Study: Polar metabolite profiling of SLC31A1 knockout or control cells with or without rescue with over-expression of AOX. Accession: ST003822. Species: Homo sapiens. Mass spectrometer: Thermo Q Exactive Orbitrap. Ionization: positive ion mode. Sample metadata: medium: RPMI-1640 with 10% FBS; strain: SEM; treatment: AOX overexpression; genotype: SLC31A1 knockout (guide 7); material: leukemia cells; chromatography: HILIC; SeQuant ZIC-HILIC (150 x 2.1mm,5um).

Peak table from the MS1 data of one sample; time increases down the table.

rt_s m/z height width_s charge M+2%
1104 159.186 3.5e4 51 - -
1104 586.755 3.4e4 8 - -
1104 129.066 3.2e4 37 - -
1104 245.234 3.0e4 6 - -
1106 308.855 2.1e5 24 - -
1106 144.922 1.9e5 20 - -
1106 80.954 1.9e5 29 - -
1106 144.933 1.9e5 26 - -
1106 434.829 1.8e5 26 - -
1106 518.812 1.4e5 24 - -
1106 374.826 1.4e5 26 - -
1106 600.731 1.1e5 24 - -
1106 284.876 9.5e4 20 - -
1106 144.881 7.5e4 21 - -
1106 624.746 6.7e4 37 - -
1106 706.691 5.6e4 25 - -
1106 684.708 5.4e4 26 - -
1106 640.720 4.3e4 26 - -
1106 904.714 3.5e4 9 - -
1106 90.055 3.3e4 52 - -
1106 694.756 3.0e4 20 - -
1106 874.653 3.0e4 24 - -
1106 436.826 2.4e4 11 - -
1107 328.865 1.7e5 21 - -
1107 558.828 1.5e5 24 - -
1107 412.846 1.1e5 24 - -
1107 664.792 1.0e5 27 - -
1107 602.794 9.8e4 27 - -
1107 240.886 9.5e4 23 - -
1107 574.803 8.5e4 18 - -
1107 352.845 6.0e4 21 - -
1107 746.711 5.8e4 26 - -
1107 306.883 5.7e4 15 - -
1107 578.749 5.3e4 21 - -
1107 174.076 5.0e4 102 - -
1107 752.715 4.9e4 34 - -
1107 239.148 4.8e4 105 - -
1107 160.907 4.7e4 12 - -
1107 346.849 4.4e4 26 - -
1107 394.851 3.2e4 9 - -
1107 242.910 2.6e4 18 - -
1107 976.671 2.6e4 21 - -
1109 428.795 2.6e5 20 - -
1109 144.923 1.7e5 18 - -
1109 496.830 1.5e5 24 - -
1109 596.786 7.0e4 21 - -
1109 164.898 6.6e4 20 - -
1109 160.894 6.5e4 12 - -
1109 496.766 6.0e4 18 - -
1109 138.919 4.8e4 21 - -
1109 218.866 4.6e4 14 - -
1109 802.700 4.4e4 15 - -
1109 193.144 3.6e4 108 - -
1109 762.681 3.5e4 18 - -
1109 368.818 3.0e4 15 - -
1109 514.803 2.4e4 8 - -
1109 192.138 2.1e4 75 - -
1110 494.767 2.3e5 21 - -
1110 202.892 1.8e5 21 - -
1110 284.837 1.6e5 15 - -
1110 96.928 1.2e5 18 - -
1110 244.884 1.0e5 20 - -
1110 512.804 9.9e4 15 - -
1110 450.803 8.2e4 21 - -
1110 444.769 7.4e4 17 - -
1110 640.747 7.2e4 23 - -
1110 662.730 6.6e4 21 - -
1110 786.726 6.4e4 26 - -
1110 260.858 5.9e4 17 - -
1110 428.819 4.9e4 18 - -
1110 718.720 4.8e4 15 - -
1110 300.811 4.5e4 9 - -
1110 382.794 4.5e4 14 - -
1110 528.778 4.4e4 12 - -
1110 488.759 3.8e4 12 - -
1110 466.777 3.6e4 8 - -
1110 500.869 3.4e4 32 - -
1110 536.759 3.2e4 20 - -
1110 446.767 3.1e4 12 - -
1110 733.745 2.7e4 18 - -
1110 116.107 2.7e4 28 - -
1110 131.107 2.6e4 78 - -
1110 560.827 2.4e4 8 - -
1112 178.873 2.7e5 17 - -
1112 216.868 2.1e5 17 - -
1112 324.829 1.1e5 18 - -
1112 298.813 1.1e5 15 - -
1112 534.761 1.0e5 23 - -
1112 510.741 9.7e4 17 - -
1112 338.805 8.9e4 15 - -
1112 618.764 8.2e4 20 - -
1112 404.776 7.8e4 17 - -
1112 190.050 7.0e4 113 - -
1112 160.908 6.8e4 18 - -
1112 534.785 6.3e4 20 - -
1112 550.735 4.7e4 17 - -
1112 572.740 4.6e4 11 - -
1112 590.776 4.5e4 12 - -
1112 202.918 4.3e4 25 - -
1112 594.723 4.2e4 12 - -
1112 696.736 3.9e4 18 - -
1112 954.689 3.6e4 25 - -
1112 158.081 3.6e4 99 - -
1112 122.946 3.5e4 26 - -
1112 634.737 3.2e4 14 - -
1112 458.809 2.9e4 20 - -
1112 550.761 2.9e4 9 - -
1112 100.076 2.7e4 61 - -
1112 812.655 2.7e4 29 - -
1112 172.097 2.7e4 93 - -
1112 784.662 2.7e4 12 - -
1113 366.820 1.4e5 18 - -
1113 702.745 9.4e4 20 - -
1113 472.785 8.8e4 18 - -
1113 196.938 8.0e4 32 - -
1113 156.945 6.8e4 28 - -
1113 344.839 6.3e4 15 - -
1113 616.701 5.8e4 18 - -
1113 740.703 4.6e4 20 - -
1113 656.721 4.4e4 14 - -
1113 722.665 4.1e4 20 - -
1113 678.699 4.1e4 14 - -
1113 113.071 3.8e4 36 - -
1113 768.690 3.5e4 26 - -
1113 612.754 3.5e4 17 - -
1113 144.066 3.1e4 95 - -
1113 330.863 3.1e4 15 - -
1113 250.051 3.0e4 26 - -
1113 161.165 2.8e4 95 - -
1113 526.716 2.7e4 11 - -
1113 602.729 2.7e4 15 - -
1113 160.847 2.5e4 11 - -
1113 273.167 2.3e4 25 - -
1113 142.086 2.3e4 96 - -
1113 246.882 2.1e4 8 - -
1115 144.935 9.5e4 21 - -
1115 390.800 6.5e4 20 - -
1115 430.793 5.0e4 24 - -
1115 222.917 4.3e4 24 - -
1115 886.681 3.4e4 15 - -
1115 247.166 2.9e4 73 - -
1115 172.116 2.8e4 90 - -
1115 134.081 2.4e4 92 - -
1116 556.765 7.0e4 20 - -
1116 680.762 5.9e4 24 - -
1116 112.039 5.5e4 110 - -
1116 150.027 4.9e4 108 - -
1116 705.748 3.0e4 8 - -
1116 726.790 3.0e4 25 - -
1116 808.709 2.9e4 21 - -
1116 199.169 2.9e4 89 - -
1116 656.695 2.6e4 14 - -
1118 724.728 6.2e4 23 - -
1118 203.223 5.9e4 105 - -
1118 176.092 3.6e4 104 - -
1118 167.107 2.3e4 92 - -
1119 123.055 1.9e5 90 - -
1119 852.670 2.8e4 14 - -
1119 251.047 2.3e4 96 - -
1121 152.047 1.4e5 117 - -
1121 796.681 2.6e4 29 - -
1121 126.055 2.3e4 84 - -
1121 211.097 2.2e4 9 - -
1122 156.138 3.6e4 35 - -
1122 751.772 3.1e4 11 - -
1122 767.746 2.4e4 11 - -
1122 817.726 2.3e4 11 - -
1124 160.181 9.5e4 111 - -
1124 984.746 3.6e4 33 - -
1124 144.975 2.7e4 9 - -
1126 269.099 3.4e4 78 - -
1126 192.131 3.2e4 53 - -
1126 222.113 2.5e4 90 - -
1127 155.045 3.9e4 104 - -
1127 464.817 2.5e4 40 - -
1127 119.090 2.2e4 83 - -
1127 709.785 2.2e4 34 - -
1129 205.086 2.8e4 87 - -
1129 358.892 2.5e4 37 - -
1129 689.774 2.2e4 14 - -
1130 163.133 9.2e4 111 - -
1130 159.113 3.0e4 102 - -
1130 463.822 2.3e4 36 - -
1130 960.698 2.3e4 9 - -
1130 147.055 2.3e4 9 - -
1132 838.758 5.2e4 31 - -
1132 75.100 3.2e4 90 - -
1132 842.704 2.9e4 39 - -
1132 877.746 2.6e4 16 - -
1132 447.848 2.4e4 25 - -
1132 846.745 2.3e4 20 - -
1132 136.112 2.2e4 84 - -
1133 610.861 3.3e4 39 - -
1133 968.770 2.7e4 20 - -
1133 796.770 2.3e4 23 - -
1133 381.877 2.3e4 31 - -
1133 447.346 2.3e4 80 - -
1135 570.845 9.7e4 33 - -
1135 804.756 4.2e4 28 - -
1135 800.806 3.9e4 28 - -
